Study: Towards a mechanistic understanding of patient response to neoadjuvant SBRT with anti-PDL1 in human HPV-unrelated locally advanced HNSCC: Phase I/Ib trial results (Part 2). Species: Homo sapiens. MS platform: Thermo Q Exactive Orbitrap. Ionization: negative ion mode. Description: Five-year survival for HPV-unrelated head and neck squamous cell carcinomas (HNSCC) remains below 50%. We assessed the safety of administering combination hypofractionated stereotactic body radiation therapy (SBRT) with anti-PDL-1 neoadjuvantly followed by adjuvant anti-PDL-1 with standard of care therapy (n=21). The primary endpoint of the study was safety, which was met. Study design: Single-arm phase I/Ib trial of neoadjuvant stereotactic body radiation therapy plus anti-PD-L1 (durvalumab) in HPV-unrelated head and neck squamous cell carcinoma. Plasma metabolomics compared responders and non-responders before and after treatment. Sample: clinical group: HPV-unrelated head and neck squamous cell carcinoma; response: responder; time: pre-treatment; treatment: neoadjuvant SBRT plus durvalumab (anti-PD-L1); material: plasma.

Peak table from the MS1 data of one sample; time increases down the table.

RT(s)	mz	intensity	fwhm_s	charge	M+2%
18	149.054	4.0e3	4	-	-
18	118.925	2.7e4	13	-	-
18	204.966	7.4e3	15	-	-
18	131.983	5.3e3	12	-	-
18	171.040	4.9e3	7	-	-
18	228.964	4.8e3	7	-	-
19	180.939	5.1e3	8	-	-
19	226.965	8.2e3	19	-	-
19	120.923	6.8e3	16	-	-
19	172.141	4.9e3	12	-	-
19	116.948	4.9e3	3	-	-
20	158.977	1.4e5	22	-	-
20	173.994	1.2e4	21	-	-
20	148.949	9.2e3	23	-	-
20	170.081	4.6e3	8	-	-
20	196.905	6.0e3	21	-	-
20	83.995	5.6e3	7	-	-
20	116.070	4.2e3	3	-	-
20	303.952	4.1e3	4	-	-
21	76.011	6.4e3	14	-	-
21	159.014	5.4e3	20	-	-
22	187.009	4.8e4	22	1	15
22	176.969	7.1e3	20	-	-
22	146.996	6.5e3	15	-	-
22	162.954	6.3e3	17	-	-
22	101.974	6.1e3	10	-	-
22	125.023	5.6e3	15	-	-
22	111.038	4.9e3	4	-	-
22	126.038	4.7e3	11	-	-
22	222.976	4.7e3	7	-	-
22	173.056	4.4e3	4	-	-
22	288.936	4.0e3	4	-	-
22	153.091	3.9e3	4	-	-
22	190.887	3.9e3	5	-	-
22	275.929	4.1e3	5	-	-
23	159.978	1.7e4	22	-	-
23	208.960	1.4e4	21	-	-
23	207.967	6.1e3	11	-	-
23	124.954	5.5e3	6	-	-
23	276.919	4.7e3	6	-	-
23	130.982	4.1e4	22	-	-
23	140.070	5.2e3	7	-	-
23	249.978	5.0e3	8	-	-
23	180.972	3.9e3	3	-	-
24	115.002	5.0e3	3	-	-
24	150.953	4.9e3	14	-	-
24	348.998	4.6e3	4	-	-
24	196.943	4.4e3	12	-	-
25	228.964	6.5e3	4	-	-
25	106.003	4.0e3	4	-	-
25	83.995	5.6e3	3	-	-
26	148.014	4.5e3	7	-	-
26	171.955	3.8e3	4	-	-
26	217.952	5.2e3	10	-	-
26	75.027	4.4e3	6	-	-
27	147.019	5.6e3	9	-	-
27	205.072	4.7e3	8	-	-
27	123.007	4.4e3	5	-	-
27	70.011	3.6e3	5	-	-
27	207.941	2.9e4	19	-	-
27	222.955	1.2e4	7	-	-
27	123.038	7.0e3	10	-	-
27	207.931	6.5e3	13	-	-
27	180.939	6.5e3	8	-	-
27	151.014	5.2e3	5	-	-
27	111.038	4.9e3	4	-	-
27	213.149	4.9e3	9	-	-
27	177.077	3.5e3	4	-	-
28	193.926	3.9e4	23	-	-
28	192.928	3.4e4	18	-	-
28	89.924	1.1e4	20	-	-
28	176.949	1.0e4	18	-	-
28	90.922	7.0e3	21	-	-
28	261.914	6.4e3	17	-	-
28	159.040	6.3e3	8	-	-
28	150.947	6.1e3	21	-	-
28	88.039	5.5e3	7	-	-
28	173.056	4.0e3	4	-	-
28	202.909	3.8e3	3	-	-
28	148.918	1.9e4	17	-	-
28	131.045	1.0e4	20	-	-
28	139.907	6.0e3	17	-	-
28	167.045	5.3e3	6	-	-
28	142.995	5.0e3	4	-	-
28	126.944	4.3e3	13	-	-
28	143.035	3.9e3	4	-	-
28	135.038	3.4e3	4	-	-
29	155.960	5.0e3	19	-	-
29	171.040	4.3e3	4	-	-
29	83.995	4.9e3	3	-	-
29	169.122	4.7e3	7	-	-
30	149.936	5.9e4	20	-	-
30	146.922	4.8e4	20	-	-
30	163.951	4.2e4	20	-	-
30	220.960	2.5e4	20	-	-
30	91.930	2.5e4	21	-	-
30	163.839	1.7e4	17	-	-
30	92.928	1.7e4	5	-	-
30	162.967	1.6e4	12	-	-
30	194.923	1.4e4	17	-	-
30	208.939	1.3e4	23	-	-
30	136.893	1.0e4	13	-	-
30	197.903	7.4e3	23	-	-
30	111.044	6.6e3	17	-	-
30	153.913	6.2e3	12	-	-
30	218.006	6.1e3	13	-	-
30	151.951	6.0e3	11	-	-
30	200.880	5.9e3	18	-	-
30	79.016	5.9e3	4	-	-
30	124.998	5.8e3	4	-	-
30	119.961	5.7e3	16	-	-
30	140.001	5.4e3	10	-	-
30	203.092	5.2e3	10	-	-
30	377.005	5.2e3	12	-	-
30	179.935	5.1e3	4	-	-
30	318.929	4.9e3	9	-	-
30	170.081	4.7e3	9	-	-
30	145.024	4.6e3	5	-	-
30	259.816	4.3e3	6	-	-
30	219.851	4.1e3	7	-	-
30	234.975	4.0e4	20	-	-
30	177.967	4.0e4	20	-	-
30	235.973	3.1e4	23	-	-
30	243.909	1.7e4	19	-	-
30	236.971	1.7e4	16	-	-
30	165.836	1.5e4	22	-	-
30	147.920	1.4e4	18	-	-
30	246.886	9.5e3	12	-	-
30	165.931	7.8e3	22	-	-
30	121.941	7.8e3	21	-	-
30	304.914	7.7e3	7	-	-
30	148.938	7.2e3	17	-	-
30	191.946	6.6e3	24	-	-
30	109.998	6.3e3	10	-	-
30	144.019	6.2e3	18	-	-
30	152.034	5.7e3	2	-	-
30	153.923	5.7e3	4	-	-
30	83.049	4.9e3	4	-	-
30	167.833	4.6e3	8	-	-
30	166.025	4.5e3	4	-	-
30	140.070	4.3e3	3	-	-
30	160.841	3.8e3	4	-	-
31	118.926	2.4e4	4	-	-
32	463.922	4.9e4	3	-	-
33	314.927	5.7e4	2	-	-
33	460.924	2.8e4	2	-	-
33	92.927	2.1e4	2	-	-
33	217.016	1.4e5	1	-	-
33	294.993	1.3e5	1	-	-
33	258.994	8.3e4	2	-	-
33	442.959	7.5e4	2	-	-
33	460.948	7.4e4	1	-	-
33	140.964	7.2e4	2	-	-
33	132.943	4.8e4	2	-	-
33	296.937	4.0e4	2	-	-
33	107.925	2.2e4	1	-	-
33	366.400	2.0e4	2	-	-
33	304.960	1.4e5	3	-	-
33	189.931	1.3e5	3	-	-
33	653.973	9.3e4	3	-	-
33	652.975	7.8e4	3	-	-
33	686.911	6.1e4	1	-	-
33	131.961	6.0e4	2	-	-
33	334.955	5.2e4	2	-	-
33	160.954	5.1e4	3	-	-
33	90.948	4.0e4	2	-	-
33	102.932	3.5e4	2	-	-
34	247.942	8.5e4	2	-	-
34	264.952	7.1e4	2	-	-
34	90.008	1.7e5	2	-	-
34	99.990	1.6e5	2	-	-
34	303.952	1.4e5	4	-	-
34	80.000	1.4e5	2	-	-
34	93.008	1.4e5	2	-	-
34	355.892	1.1e5	1	-	-
34	879.936	1.1e5	2	-	-
34	66.008	8.4e4	2	-	-
34	94.003	6.6e4	2	-	-
34	116.024	5.5e4	2	-	-
35	161.936	1.2e5	3	-	-
35	252.946	1.1e5	1	-	-
35	352.997	1.4e5	3	-	-
35	159.956	1.3e5	5	-	-
35	130.964	1.3e5	5	-	-
35	680.895	1.1e5	2	-	-
35	158.000	8.2e4	3	-	-
35	488.869	7.7e4	2	-	-
35	158.959	1.6e5	3	-	-
35	156.958	8.8e4	2	-	-
35	98.963	9.0e4	2	-	-
35	97.958	7.4e4	2	-	-
36	344.906	2.4e5	2	-	-
36	151.947	2.1e5	2	-	-
36	433.962	1.8e5	1	-	-
36	301.973	1.5e5	1	-	-
36	441.965	1.4e5	5	-	-
36	145.966	1.4e5	3	-	-
36	167.979	1.2e5	2	-	-
36	116.948	2.3e5	5	-	-
36	111.928	2.1e5	2	-	-
36	118.943	9.8e4	3	-	-
36	447.958	2.3e5	5	-	-
36	171.998	1.7e5	3	-	-
36	88.953	1.7e5	3	-	-
36	157.987	1.6e5	1	-	-
36	183.926	1.4e5	4	-	-
36	95.506	1.4e5	3	-	-
36	534.934	1.3e5	3	-	-
37	156.980	2.4e5	1	-	-
37	115.002	2.0e5	3	-	-
37	860.966	1.1e5	3	-	-
37	98.972	1.6e5	1	-	-
37	125.023	1.3e5	1	-	-
38	260.998	1.4e5	2	-	-
38	136.050	1.4e5	3	-	-
38	108.019	1.3e5	3	-	-
38	167.834	2.2e5	1	-	-
38	352.898	9.1e4	1	-	-
38	350.901	1.8e5	1	-	-
38	84.008	1.8e5	2	-	-
38	187.876	1.5e5	1	-	-
38	96.008	1.2e5	3	-	-
38	111.019	1.2e5	3	-	-
39	162.911	2.2e5	1	-	-
39	72.992	9.8e4	3	-	-
39	312.903	2.4e5	1	-	-
39	230.899	2.3e5	1	-	-
39	436.935	2.2e5	1	-	-
39	103.951	1.5e5	2	-	-
39	101.059	1.4e5	1	-	-
39	134.035	1.1e5	4	-	-
39	244.897	1.1e5	2	-	-
39	110.035	1.0e5	5	-	-
39	152.045	8.5e4	3	-	-
39	292.987	2.3e5	1	-	-
39	210.038	2.3e5	1	-	-
39	446.964	2.2e5	1	-	-
39	235.020	2.1e5	1	-	-
39	350.946	2.1e5	1	-	-
39	408.921	1.9e5	1	-	-
39	254.944	1.9e5	1	-	-
39	131.045	1.9e5	2	-	-
39	110.023	1.5e5	1	-	-
39	234.983	1.4e5	3	-	-
39	116.034	1.4e5	1	-	-
39	258.982	1.1e5	1	-	-
39	432.948	1.1e5	1	-	-
39	514.951	9.1e4	1	-	-
39	183.015	8.5e4	1	-	-
40	432.966	2.1e5	1	-	-
40	235.008	2.0e5	1	-	-
40	349.049	2.0e5	2	-	-
40	172.022	1.7e5	2	-	-
40	142.011	1.6e5	2	-	-
40	418.950	1.5e5	1	-	-
40	401.005	1.5e5	1	-	-
40	362.992	1.3e5	2	-	-
40	214.004	7.8e4	2	-	-
40	701.023	2.1e5	2	-	-
40	267.046	2.0e5	1	-	-
40	377.008	1.6e5	2	-	-
40	131.034	9.8e4	1	-	-
40	102.055	1.9e5	1	-	-
41	73.028	1.8e5	3	-	-
41	85.028	1.0e5	2	-	-
41	100.021	2.3e5	1	-	-
41	135.030	2.2e5	1	-	-
41	128.070	2.2e5	1	-	-
41	650.776	2.2e5	1	-	-
41	185.081	2.1e5	1	-	-
41	144.011	2.1e5	1	-	-
41	137.023	2.1e5	1	-	-
41	222.049	2.1e5	2	-	-
41	236.065	2.0e5	2	-	-
41	178.050	1.8e5	1	-	-
41	696.723	1.8e5	1	-	-
41	165.031	1.8e5	1	-	-
41	334.050	1.7e5	2	-	-
41	298.807	1.7e5	4	-	-
41	435.086	1.6e5	1	-	-
41	430.068	1.6e5	1	-	-
41	248.054	1.6e5	1	-	-
41	183.027	1.5e5	1	-	-
41	710.739	1.5e5	1	-	-
41	262.070	1.5e5	1	-	-
41	68.994	1.5e5	1	-	-
41	294.094	1.5e5	1	-	-
41	148.042	1.4e5	1	-	-
41	205.061	1.4e5	1	-	-
41	253.809	1.3e5	3	-	-
41	444.084	1.3e5	1	-	-
41	376.097	1.2e5	1	-	-
41	718.706	1.2e5	1	-	-
41	732.721	1.1e5	1	-	-
41	120.011	1.0e5	2	-	-
41	816.725	9.9e4	1	-	-
41	920.709	9.6e4	2	-	-
41	261.051	9.4e4	1	-	-
41	252.046	9.4e4	2	-	-
41	608.765	8.6e4	1	-	-
41	146.081	7.7e4	2	-	-
41	189.112	7.7e4	1	-	-
41	814.725	6.2e4	2	-	-
41	948.741	2.2e5	2	-	-
41	636.759	2.1e5	1	-	-
41	339.067	1.9e5	1	-	-
41	225.069	1.9e5	2	-	-
41	934.725	1.9e5	2	-	-
41	838.707	1.8e5	2	-	-
41	143.070	1.3e5	3	-	-
41	800.708	1.1e5	2	-	-
41	416.053	9.8e4	2	-	-
41	650.718	9.0e4	1	-	-
41	421.070	8.2e4	1	-	-
41	193.910	8.1e4	2	-	-
41	157.086	7.7e4	3	-	-
41	830.740	6.8e4	2	-	-
41	906.695	6.5e4	1	-	-
41	360.999	6.2e4	5	-	-
41	109.985	4.1e4	6	-	-
42	130.943	2.2e5	3	-	-
42	962.757	9.1e4	1	-	-
42	498.056	6.3e4	2	-	-
42	470.033	7.4e4	3	-	-
42	328.943	4.5e4	4	-	-
42	485.024	3.6e4	1	-	-
42	388.984	2.1e5	4	-	-
42	552.991	1.4e5	3	-	-
42	620.978	1.2e5	3	-	-
42	633.035	8.6e4	2	-	-
42	375.015	7.1e4	3	-	-
42	567.006	4.5e4	2	-	-
42	432.966	3.9e4	2	-	-
42	715.038	3.8e4	2	-	-
42	295.089	3.7e4	2	-	-
42	457.018	3.5e4	2	-	-
42	500.954	3.2e4	3	-	-
43	566.944	7.5e4	3	-	-
43	662.963	3.9e4	2	-	-
43	374.969	2.2e5	3	-	-
43	156.990	2.2e5	7	-	-
43	91.029	1.7e5	11	-	-
43	306.981	1.7e5	5	-	-
43	740.979	1.7e5	3	1	-
43	360.953	1.7e5	5	-	-
43	470.987	1.6e5	3	-	-
43	538.975	1.6e5	3	-	-
43	726.964	1.5e5	3	-	-
43	142.974	1.5e5	7	-	-
43	292.966	1.5e5	4	-	-
43	592.947	1.4e5	3	-	-
43	754.995	1.4e5	3	1	-
43	606.962	1.3e5	3	-	-
43	199.069	1.2e5	8	-	-
43	403.000	1.2e5	5	-	-
43	402.938	1.1e5	4	-	-
43	674.950	9.3e4	3	-	-
43	688.965	9.1e4	3	-	-
43	346.937	8.2e4	5	-	-
43	278.950	7.6e4	5	-	-
43	702.980	7.3e4	2	-	-
43	485.003	6.7e4	2	-	-
43	648.946	6.5e4	2	-	-
43	322.932	6.1e4	4	-	-
43	702.918	5.3e4	3	-	-
43	890.970	5.1e4	2	-	-
43	292.987	4.6e4	5	-	-
43	350.945	4.6e4	2	-	-
43	594.976	4.5e4	2	-	-
43	130.040	4.2e4	7	-	-
43	756.952	4.1e4	4	-	-
43	150.066	4.1e4	6	-	-
43	770.967	4.0e4	2	-	-
43	363.076	3.9e4	2	-	-
43	238.994	3.7e4	2	-	-
43	766.918	3.7e4	3	-	-
43	534.964	3.6e4	4	-	-
43	431.063	3.2e4	3	-	-
43	336.930	3.1e4	6	-	-
43	377.092	2.9e4	2	-	-
43	784.983	2.9e4	1	-	-
43	260.976	2.8e4	2	-	-
43	296.008	2.8e4	3	-	-
43	728.921	2.7e4	3	-	-
43	548.941	2.1e5	4	-	-
43	524.959	1.9e5	3	-	-
43	456.972	1.9e5	4	-	-
43	630.945	1.9e5	4	1	-
43	442.956	1.6e5	4	-	-
43	213.085	1.6e5	8	-	-
43	510.944	1.5e5	3	-	-
43	712.948	1.1e5	3	1	-
43	320.997	1.1e5	6	-	-
43	428.940	9.3e4	4	-	-
43	822.983	8.7e4	2	-	-
43	388.922	8.6e4	5	-	-
43	769.011	8.5e4	3	-	-
43	808.967	8.5e4	3	-	-
43	496.928	8.4e4	4	-	-
43	470.925	8.1e4	4	-	-
